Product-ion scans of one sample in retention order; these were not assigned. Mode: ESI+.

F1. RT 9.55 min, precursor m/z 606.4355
258.1481   6
262.1433   3
276.1584   29
304.1529   22
305.1572   4
322.1652   100
323.1667   18
388.2859   5
416.2755   6
434.2909   20
435.2948   5
546.4149   4
547.4205   5
606.4310   7

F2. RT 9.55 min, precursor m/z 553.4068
175.9856   3
187.1685   3
209.1143   6
221.1465   3
241.1385   18
241.2407   3
282.2813   4
297.1632   11
313.2736   12
331.9770   4
470.3758   5
523.3775   4
551.6412   4
553.4055   100

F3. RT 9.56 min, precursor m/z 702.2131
223.0633   25
225.0420   21
281.0497   15
285.0110   25
299.0609   43
341.0164   10
355.0705   100
356.0698   23
357.0677   13
359.0273   40
360.0264   15
361.0307   11
373.0797   10
429.0880   14

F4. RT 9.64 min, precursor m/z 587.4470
177.0887   100
178.0922   11
193.0478   25
193.1201   65
194.0541   9
195.0661   20
211.0600   38
213.0742   39
237.1461   10
281.1692   18
309.2008   31
337.2347   24
441.3212   16
479.2610   17

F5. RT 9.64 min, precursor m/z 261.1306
184.1045   13
204.1463   10
261.1292   100

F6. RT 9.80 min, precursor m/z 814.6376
184.0721   33
243.2073   10
260.2409   8
261.2221   12
278.2462   23
279.2520   8
296.2521   9
316.1482   9
362.1572   13
363.1576   9
634.5743   100
635.5788   50
652.6130   13
756.5322   10

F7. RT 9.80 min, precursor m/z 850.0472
287.1315   5
355.0738   6
369.2126   5
415.2238   10
451.2455   5
507.3067   4
575.5035   11
634.5714   7
636.5776   6
791.5640   6
807.9968   100
809.0002   11
846.5603   5
847.5712   6

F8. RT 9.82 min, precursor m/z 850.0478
387.2317   5
405.2333   5
415.2206   4
416.2173   3
433.2346   8
575.5043   8
589.4894   3
791.5728   13
792.5823   5
808.0018   100
809.0051   14
810.0035   3
847.5276   3
847.5838   3

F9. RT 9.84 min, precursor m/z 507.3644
197.1503   4
207.1322   3
208.2039   5
229.1480   4
247.2040   3
289.2130   3
387.0258   3
447.3458   83
448.3474   34
504.3279   4
505.3282   4
505.4077   3
505.4547   7
507.3653   100

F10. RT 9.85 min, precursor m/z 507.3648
185.1263   2
194.1228   2
247.1422   3
257.2227   3
336.1931   3
345.3135   4
381.8125   4
388.3287   2
447.3430   100
448.3519   25
486.3263   2
492.4044   2
505.4888   2
507.3655   71

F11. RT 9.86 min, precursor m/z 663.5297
177.0552   17
215.1780   14
243.2094   18
261.2198   100
262.2202   12
265.1781   14
271.1765   20
273.1957   16
318.2843   13
335.2667   16
337.2662   16
345.1833   24
660.6411   17
661.4534   51

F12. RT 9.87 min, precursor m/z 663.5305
236.2191   21
243.2050   52
261.2193   100
273.2054   26
289.1914   30
337.2763   34
345.1807   25
351.1158   32
447.2888   21
564.5004   28
633.4501   46
660.4349   24
660.4830   20
661.4521   73

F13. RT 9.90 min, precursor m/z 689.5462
221.1146   54
261.2246   46
309.1372   45
361.2886   43
467.3750   48
575.5062   100
576.5026   93
577.3460   70
577.5148   73
578.3301   51
652.5894   54
686.4662   60
686.5078   74
687.4734   94

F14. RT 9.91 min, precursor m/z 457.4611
176.0744   21
203.1082   17
212.2390   16
244.1159   27
269.2314   17
295.2957   18
323.2673   17
353.3376   19
370.2957   24
383.3307   24
403.4252   100
404.4323   32
425.3103   17
425.4054   19

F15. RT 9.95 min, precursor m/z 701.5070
208.2050   5
226.2148   4
264.2667   4
275.1682   4
320.1849   4
344.1535   4
459.3197   9
460.3255   6
563.5015   7
575.5002   3
589.3825   9
590.3875   6
698.6094   3
701.5074   100

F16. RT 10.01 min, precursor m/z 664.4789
278.1395   28
307.1329   11
369.1059   11
380.2080   11
387.1205   21
440.2310   39
441.2322   20
446.3281   11
492.3336   38
493.3278   12
552.3515   86
661.4537   14
662.4855   14
664.4811   100

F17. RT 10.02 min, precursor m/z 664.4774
223.0891   10
262.1444   12
290.2126   9
334.2036   10
387.1187   11
407.2851   11
440.2314   25
492.3368   19
493.3322   14
552.3514   100
553.3605   42
661.4549   20
661.6440   10
664.4796   95

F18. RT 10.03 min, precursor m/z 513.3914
181.1424   4
191.0652   3
219.1398   5
235.0247   3
235.0936   100
236.0966   9
277.2834   3
321.3090   3
377.3408   3
481.3727   12
482.3676   8
510.4951   3
511.3890   3
513.3914   17

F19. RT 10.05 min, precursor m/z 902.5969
277.2167   3
305.9795   3
309.1316   4
342.1763   4
369.1501   6
388.1786   5
406.1838   8
407.1831   5
840.5399   3
842.5767   12
843.5854   3
899.6576   4
900.5846   10
902.5950   100

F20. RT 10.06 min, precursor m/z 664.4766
278.1372   5
316.1904   5
324.1370   7
380.2031   10
436.2711   6
440.2249   18
492.3331   7
510.3383   6
550.3713   10
552.3531   73
553.3572   23
604.4509   5
662.4977   34
664.4788   100

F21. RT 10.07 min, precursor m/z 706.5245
236.1516   8
306.1353   9
324.1412   8
352.1344   8
418.2536   8
436.2669   12
438.2848   11
470.3474   9
474.3742   6
482.2779   17
548.3882   6
594.3984   67
595.4025   24
706.5225   100

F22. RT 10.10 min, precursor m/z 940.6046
388.1910   8
406.1860   9
434.1817   11
575.5012   6
577.5119   7
640.2469   7
683.3477   7
936.7281   6
937.6197   7
937.7476   14
938.5663   6
938.6270   6
938.7374   12
940.6042   100

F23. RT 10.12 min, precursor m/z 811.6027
272.1634   8
290.1747   8
316.1553   19
320.1498   10
334.1619   13
339.1612   8
344.1514   15
360.1427   16
362.1592   100
363.1646   13
380.1676   38
381.1768   9
436.2297   17
437.2380   11

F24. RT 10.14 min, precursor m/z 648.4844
177.0870   53
193.1211   20
217.1047   37
265.1790   24
286.1416   64
304.1556   25
309.2036   21
322.1647   18
337.2371   28
350.1581   21
360.2181   18
378.2279   100
406.2198   18
434.2869   17

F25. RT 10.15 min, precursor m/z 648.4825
190.1216   24
217.1048   35
245.1176   22
286.1445   96
287.1466   22
304.1528   43
322.1618   39
332.2198   22
350.1613   16
360.2166   22
378.2265   100
379.2303   28
406.2213   41
462.2763   14

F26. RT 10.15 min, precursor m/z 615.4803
177.0873   100
178.0908   17
193.1203   67
194.1210   23
195.0692   25
197.0820   18
223.0584   26
241.0719   14
269.1367   12
282.2043   11
309.2071   32
337.2347   53
339.2857   11
469.3474   32

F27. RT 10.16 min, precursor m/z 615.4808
177.0888   100
178.0952   20
193.1205   46
195.0636   45
197.0760   19
213.0749   27
223.0573   25
241.0658   39
265.1731   21
337.2285   32
353.2632   20
359.1569   20
377.3134   22
470.3556   29

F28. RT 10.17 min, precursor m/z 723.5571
244.1330   50
246.1478   84
247.1494   45
277.1877   58
290.1360   90
308.1472   100
336.1487   66
392.2060   61
460.3578   88
467.3140   44
484.3687   44
551.3211   43
687.5363   41
721.5139   66

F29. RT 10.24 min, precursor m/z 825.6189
283.1201   4
288.1582   8
306.1709   16
316.1542   7
332.1465   16
333.1500   4
334.1660   100
335.1675   15
336.1703   7
352.1750   21
353.1782   5
464.3068   7
823.5695   9
823.6465   4

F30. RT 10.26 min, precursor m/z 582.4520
253.1089   8
254.1167   11
266.1226   5
267.1248   5
268.1268   5
272.1283   8
280.1306   8
356.3365   10
370.3476   30
371.3496   13
504.4286   8
532.4136   100
533.4161   53
534.4260   9

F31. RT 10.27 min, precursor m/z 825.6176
242.1542   7
260.1628   6
283.1165   8
288.1628   9
295.1228   10
306.1706   24
316.1536   16
332.1495   22
334.1656   100
335.1671   22
352.1749   50
353.1825   16
768.5464   6
823.6238   6

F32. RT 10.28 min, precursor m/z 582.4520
177.0911   13
240.1193   14
253.1067   17
254.1121   39
265.1390   10
298.1360   11
370.3478   31
371.3393   27
496.3344   10
504.4089   18
507.3529   11
532.4187   100
533.4259   34
564.5381   12

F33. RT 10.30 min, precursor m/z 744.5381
234.1480   3
253.1085   5
309.1508   4
383.2480   4
484.3697   5
576.5114   4
599.4985   7
600.5059   21
601.5060   8
630.3964   5
632.4142   10
740.6344   7
742.5278   26
744.5386   100

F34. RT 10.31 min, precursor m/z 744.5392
175.1523   3
308.1500   5
309.1547   4
323.2206   4
498.3760   4
599.5024   9
600.5061   17
601.5043   4
603.5403   3
632.4098   8
685.5142   4
740.6361   5
742.5225   19
744.5367   100

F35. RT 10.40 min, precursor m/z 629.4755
204.1254   8
207.0653   7
213.0705   10
229.1545   8
317.2144   20
373.2347   14
375.2426   8
380.3990   7
423.3515   9
424.3516   12
443.3521   7
572.5408   7
627.4801   9
629.4799   100

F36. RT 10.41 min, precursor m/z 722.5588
216.1378   25
218.1556   10
244.1364   17
248.1245   14
251.0920   43
262.1434   18
290.1393   31
291.1403   15
308.1505   100
309.1559   10
460.3579   29
461.3685   13
663.5269   13
720.5825   12

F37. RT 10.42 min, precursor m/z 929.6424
306.1240   5
599.4865   4
603.5374   8
615.5043   8
616.5217   5
847.6437   8
869.6138   19
870.6224   17
871.6256   5
915.5341   4
926.7090   5
927.0251   5
927.7095   5
929.6425   100

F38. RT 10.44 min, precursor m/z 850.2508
223.0646   18
281.0536   11
285.0132   12
299.0634   31
300.0623   10
341.0196   12
355.0696   100
356.0704   29
357.0677   19
359.0280   32
371.1000   20
429.0887   22
430.0887   13
807.9974   21

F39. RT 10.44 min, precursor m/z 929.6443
275.1982   5
277.2137   4
280.2694   6
451.2536   5
631.4900   9
676.4837   5
847.6334   9
848.6428   9
849.6509   9
869.6276   24
870.6259   26
871.6271   5
927.7333   5
929.6404   100

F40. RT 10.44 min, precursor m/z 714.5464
345.1796   5
433.3045   100
434.3109   33
435.3176   5
474.3767   5
497.2735   4
573.4826   9
575.4937   4
599.5026   5
601.5139   7
695.5353   12
710.5919   4
711.5935   12
714.5522   20

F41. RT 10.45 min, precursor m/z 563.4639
191.1062   6
193.1776   8
205.1228   8
227.1798   8
282.2779   21
299.2870   7
307.2248   57
308.2249   17
309.3296   6
341.0255   7
352.1467   6
449.2852   7
561.4310   6
563.4594   100

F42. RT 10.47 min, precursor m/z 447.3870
185.1353   13
188.1527   12
189.1277   11
189.1640   20
197.1304   17
211.1473   32
233.2244   16
239.1766   32
243.1730   12
253.1947   15
273.2568   14
393.3488   100
394.3541   30
411.3660   40

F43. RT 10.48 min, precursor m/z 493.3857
169.0921   3
181.0694   3
236.1070   3
251.1263   2
269.1336   21
270.1433   3
273.0918   3
307.1034   2
381.2631   100
381.7871   3
382.2650   26
490.2604   3
490.4199   2
493.3832   73

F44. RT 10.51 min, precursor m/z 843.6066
276.2325   4
339.1065   16
367.1803   5
649.4775   5
662.6134   5
663.6173   4
732.4670   4
761.5972   16
762.6132   8
783.5776   33
784.5869   20
785.6053   5
841.6082   4
843.6041   100

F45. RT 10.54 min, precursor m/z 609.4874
175.0760   20
181.1251   30
203.1087   75
217.1270   100
231.1061   22
257.2467   19
270.2267   23
309.2577   20
327.1895   37
332.1471   24
372.1600   20
429.3741   39
607.4695   21
609.4924   51

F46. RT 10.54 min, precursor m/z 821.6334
305.1459   26
306.1552   16
323.1563   11
345.2171   100
346.2237   21
347.2169   11
388.2479   33
389.2082   20
435.2806   20
495.2926   14
649.4736   13
761.5976   23
762.6110   22
819.5868   19

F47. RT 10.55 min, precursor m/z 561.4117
207.0434   16
245.1528   14
266.2522   16
271.1113   11
337.1620   46
397.2516   10
449.2890   59
450.2899   23
451.2993   21
531.4015   10
536.2893   10
559.3969   10
559.5060   17
561.4111   100

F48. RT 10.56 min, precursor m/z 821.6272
305.1503   28
324.1633   11
343.1989   9
345.2200   100
346.2213   13
388.2425   10
389.2097   18
453.2984   9
519.3458   9
650.4818   12
761.6050   15
762.5948   9
817.5311   9
819.5762   11

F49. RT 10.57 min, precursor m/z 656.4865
192.1361   5
223.0572   6
262.1041   7
264.1211   11
267.0822   4
282.1323   12
325.1666   4
339.2844   6
432.2362   6
544.3652   15
545.3629   7
546.3759   18
601.5228   6
656.4867   100

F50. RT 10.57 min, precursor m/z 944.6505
337.1232   19
338.1292   9
355.1421   22
393.1779   10
411.2059   10
490.2399   9
663.2010   10
839.6033   11
940.7325   12
941.6548   18
941.7369   53
942.6190   26
942.7458   29
944.6444   100

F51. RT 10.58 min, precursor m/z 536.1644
223.0660   12
225.0450   13
266.9972   9
281.0528   32
282.2788   30
283.0448   21
299.0616   100
300.0648   42
301.0609   13
326.9635   23
327.9656   8
344.9785   22
345.9791   10
359.0215   14

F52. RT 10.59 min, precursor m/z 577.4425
187.1537   16
189.1628   22
207.1770   26
253.1834   23
271.1939   44
305.1709   23
365.2780   16
465.3249   19
495.4131   16
511.3930   14
515.4108   23
517.4225   27
518.4392   38
577.4418   100

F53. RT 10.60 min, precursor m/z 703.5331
177.0892   90
178.0891   9
193.1184   26
265.1759   81
266.1761   21
281.2076   9
337.2351   100
338.2365   26
425.3229   15
548.3960   8
550.4079   13
561.4867   9
594.4050   12
701.4803   8

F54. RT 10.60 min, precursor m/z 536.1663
225.0447   20
227.0271   9
233.1743   7
234.1133   7
239.0901   8
281.0543   20
282.2765   21
283.0499   12
299.0609   100
300.0684   7
326.9747   16
342.0217   10
344.9812   7
417.0389   9

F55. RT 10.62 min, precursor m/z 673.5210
177.0884   99
178.0916   9
193.1195   47
265.1765   45
266.1780   11
337.2347   100
338.2364   18
353.2654   8
425.3222   17
497.3776   20
498.3882   4
575.4999   6
576.5110   4
670.5107   5

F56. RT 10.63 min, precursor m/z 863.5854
311.1143   6
312.1185   6
367.1705   4
389.2504   4
607.4308   4
751.4561   6
801.5396   7
803.5709   19
804.5678   5
859.6040   4
859.6672   5
861.5688   36
861.6990   5
863.5876   100

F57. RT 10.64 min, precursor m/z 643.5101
177.0882   75
178.0894   7
193.1190   100
194.1234   8
209.1519   5
265.1758   10
337.2340   98
338.2375   18
339.2406   4
353.2637   11
365.1933   20
366.1916   3
497.3808   33
498.3806   5

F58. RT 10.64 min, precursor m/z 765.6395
236.1496   16
480.3621   10
481.3725   8
482.3821   6
498.3799   31
499.3854   25
500.3908   17
502.4062   22
503.4119   12
761.6076   36
762.6204   100
763.5320   26
763.6279   84
765.6454   39

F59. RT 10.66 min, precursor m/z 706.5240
418.2547   9
446.3469   22
447.3498   11
470.3504   13
474.3803   21
475.3827   13
482.2713   19
550.4196   8
575.4918   8
594.4033   41
595.4061   11
597.4814   11
604.4583   18
706.5210   100

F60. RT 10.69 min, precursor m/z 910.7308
333.2010   45
595.4796   73
597.4861   70
599.5112   65
600.5044   60
613.4868   69
615.4960   83
616.5000   61
627.2843   52
628.2799   59
906.5794   68
907.5826   44
907.7177   100
908.6877   80

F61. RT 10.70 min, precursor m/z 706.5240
362.1960   10
418.2556   9
437.3456   7
446.3498   9
470.3513   10
474.3788   31
482.2791   7
548.3905   6
549.4059   6
551.4100   6
594.3978   34
595.4028   14
596.4003   6
706.5253   100

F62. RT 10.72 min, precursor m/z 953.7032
388.1712   9
406.1853   45
407.1857   10
415.1768   16
563.2273   100
564.2305   23
565.2307   12
619.2904   57
620.2935   22
675.3521   44
676.3560   15
731.4160   43
732.4162   21
733.4274   8

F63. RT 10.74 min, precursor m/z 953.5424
406.1876   14
415.1757   19
563.2283   100
564.2326   34
565.2316   9
619.2869   58
620.2955   17
621.3256   9
675.3506   57
676.3583   18
677.3648   9
711.2817   16
731.4189   32
732.4223   20

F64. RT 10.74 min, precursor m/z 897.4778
205.1211   8
415.1731   16
423.2206   6
457.6893   6
471.2294   7
563.2282   100
564.2289   36
565.2277   11
615.5024   12
619.2870   56
620.2956   27
675.3434   30
676.3608   11
712.3031   9

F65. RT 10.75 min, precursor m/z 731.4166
236.1557   20
308.3003   16
342.1400   25
381.2728   16
391.2541   65
391.2928   17
456.3718   18
474.3823   92
479.3636   16
521.3952   18
569.3137   24
587.4410   22
694.0076   18
731.4160   100

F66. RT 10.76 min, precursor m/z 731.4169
181.1018   16
185.0966   21
205.1234   21
236.1473   42
279.1324   31
391.2584   65
454.3623   14
459.2778   17
474.3750   100
475.3817   35
496.3634   32
497.3690   22
521.3940   22
731.4178   55

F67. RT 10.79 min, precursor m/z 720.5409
263.1446   7
392.2708   7
452.2973   13
460.3610   13
485.3759   6
548.3959   10
549.3962   7
564.4213   20
565.4388   8
608.4136   13
609.4151   8
717.5624   7
718.4555   5
720.5450   100

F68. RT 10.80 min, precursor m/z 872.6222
243.2079   2
323.1140   2
325.1311   2
362.1601   2
363.1628   4
380.1666   2
382.1819   3
575.5053   4
812.6029   9
813.6019   3
869.6669   2
870.6056   14
870.6872   3
872.6219   100

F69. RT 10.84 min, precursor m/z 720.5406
324.1463   4
436.2704   9
484.3591   3
496.2945   18
497.2858   4
548.3959   8
549.3956   5
577.5191   4
608.4163   53
609.4109   19
610.4141   4
661.5157   3
718.5602   3
720.5407   100

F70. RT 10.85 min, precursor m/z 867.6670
316.1559   22
334.1611   8
344.1480   13
353.1720   6
360.1413   18
362.1593   100
363.1634   22
378.1470   5
380.1701   51
381.1687   13
436.2299   19
811.5928   5
864.6543   11
865.6556   17

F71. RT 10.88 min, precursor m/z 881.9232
217.0974   20
321.0936   22
421.4383   18
533.2502   66
592.2675   67
593.2734   93
867.5396   100
868.5508   38
877.5967   40
878.6036   46
878.7505   17
879.6013   37
879.6922   19
879.7481   15

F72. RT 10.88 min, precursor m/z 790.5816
219.1695   6
348.1781   13
355.0626   5
376.1762   5
394.1897   5
493.3875   8
577.5184   7
678.4489   11
731.5392   7
787.5768   7
788.5662   7
788.6230   11
788.7329   5
790.5775   100

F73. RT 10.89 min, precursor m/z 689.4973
217.1568   2
221.0456   7
343.2112   2
373.1921   2
420.2946   2
421.3967   2
431.5058   2
465.2620   4
505.3674   2
577.3729   29
578.3747   9
579.3726   3
687.6233   2
689.4986   100

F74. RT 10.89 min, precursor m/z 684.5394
195.0655   6
221.0415   9
222.0476   14
239.0551   100
240.0585   34
289.2905   7
295.1215   14
335.0466   6
351.1774   7
391.2776   6
545.4084   6
545.4717   6
681.4829   7
682.0620   6

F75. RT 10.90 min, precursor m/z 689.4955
197.0889   2
209.0784   3
221.0429   2
239.0519   2
240.0588   5
349.2289   3
465.2537   3
466.2449   2
575.4971   2
576.5013   2
577.3681   15
578.3754   6
589.4279   2
689.4965   100

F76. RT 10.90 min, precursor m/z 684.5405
179.0339   7
195.0661   9
221.0443   31
222.0465   5
223.0619   12
239.0546   100
240.0551   10
241.0614   9
257.0638   9
285.1301   4
295.1197   5
296.1232   4
649.4853   5
663.5057   4

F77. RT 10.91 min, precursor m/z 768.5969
312.1465   29
350.1932   45
368.2052   22
424.2682   54
425.2688   22
442.2801   27
480.3344   81
481.3350   17
498.3742   21
499.3782   17
502.4120   56
764.6381   80
765.6438   100
766.6487   38

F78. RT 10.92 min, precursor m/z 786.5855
184.0733   22
247.1487   3
290.1414   3
331.1807   3
336.1490   3
351.2148   5
576.5065   3
674.4568   4
696.5254   6
697.5286   8
699.5552   4
783.6116   4
784.5723   36
786.5859   100

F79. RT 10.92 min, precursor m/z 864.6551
288.1594   12
316.1540   11
327.2014   8
360.1411   34
362.1568   100
372.2147   8
373.2154   13
378.1512   22
380.1676   59
398.2028   8
417.2065   14
436.2342   19
861.6321   11
864.6483   81

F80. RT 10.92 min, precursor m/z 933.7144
527.3323   18
578.5219   15
591.2640   18
655.2684   24
656.2735   21
763.5838   16
845.6302   25
846.6340   29
847.5503   17
915.6958   21
916.7069   28
931.6364   24
931.7106   31
933.7061   100

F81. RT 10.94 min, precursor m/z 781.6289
184.0723   40
246.1470   38
274.1422   9
290.1398   53
316.1167   20
318.1292   27
336.1449   100
337.1395   10
354.1518   14
392.2007   12
695.5194   21
696.5200   21
779.5368   10
779.5886   12

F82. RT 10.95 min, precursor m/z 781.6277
184.0718   62
244.1322   18
246.1503   53
274.1408   24
290.1404   78
292.1552   20
316.1146   31
318.1305   20
336.1442   100
597.4827   25
672.4439   17
695.5233   44
696.5344   31
779.5746   23

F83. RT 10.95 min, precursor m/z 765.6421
236.1494   13
278.1402   34
322.1295   25
323.1364   10
424.2699   14
498.3785   24
499.3835   28
500.3882   21
501.3944   10
502.4106   15
761.6127   53
762.6184   100
763.6252   58
765.6401   49

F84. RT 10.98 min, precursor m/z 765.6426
236.1518   18
278.1400   24
322.1315   8
480.3686   11
481.3776   10
498.3774   32
499.3818   40
500.3881   30
502.4070   19
503.4147   14
761.6133   53
762.6155   100
763.6222   48
765.6420   42

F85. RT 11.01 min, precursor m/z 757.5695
184.0717   5
236.1502   5
480.3684   11
498.3784   59
499.3800   4
645.4489   7
646.4417   4
669.4960   7
670.5040   4
671.5187   28
672.5250   12
673.5269   4
684.5533   6
757.5681   100

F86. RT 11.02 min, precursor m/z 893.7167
260.0370   7
270.1418   7
553.2455   10
575.5070   8
581.2357   8
599.4801   9
613.2689   9
613.4642   8
614.2312   7
638.4732   8
891.6302   12
891.6877   20
891.7441   9
893.7197   100

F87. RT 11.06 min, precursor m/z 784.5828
184.0715   100
184.1498   23
235.0900   15
249.1630   18
392.2154   17
405.3486   16
425.3341   15
442.3639   16
445.3462   17
695.5256   30
697.5315   21
762.6353   16
782.5699   29
784.5756   90

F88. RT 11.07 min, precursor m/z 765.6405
236.1467   8
480.3680   10
481.3764   17
498.3775   39
499.3781   52
500.3889   29
501.3956   8
502.4116   20
503.4084   16
554.4080   7
761.6115   52
762.6168   100
763.6281   90
765.6400   68

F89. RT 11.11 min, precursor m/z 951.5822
609.2988   13
669.2902   29
670.2986   16
827.5137   22
933.5808   64
934.5760   42
935.5740   18
947.5715   19
947.6840   17
947.7617   17
948.5921   22
949.5956   25
949.7090   28
951.5840   100

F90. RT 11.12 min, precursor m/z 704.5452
286.1432   82
304.1543   79
322.1629   100
323.1684   26
350.1597   79
434.2887   84
435.2937   40
462.2906   27
463.2909   23
480.2919   22
639.4925   34
640.4891   20
646.4963   24
704.5438   33

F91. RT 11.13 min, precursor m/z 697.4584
237.1260   19
253.0658   27
340.2805   23
519.3646   20
575.5038   35
577.5135   22
597.4843   33
639.4998   100
640.4925   41
641.4946   22
693.5785   18
694.5031   20
695.5010   23
697.4489   38

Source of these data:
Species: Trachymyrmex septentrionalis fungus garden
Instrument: maXis
Extract: dichloromethane/methanol
Method: C18 reversed phase, ESI, maXis Q-TOF
Material: fungus garden
Study: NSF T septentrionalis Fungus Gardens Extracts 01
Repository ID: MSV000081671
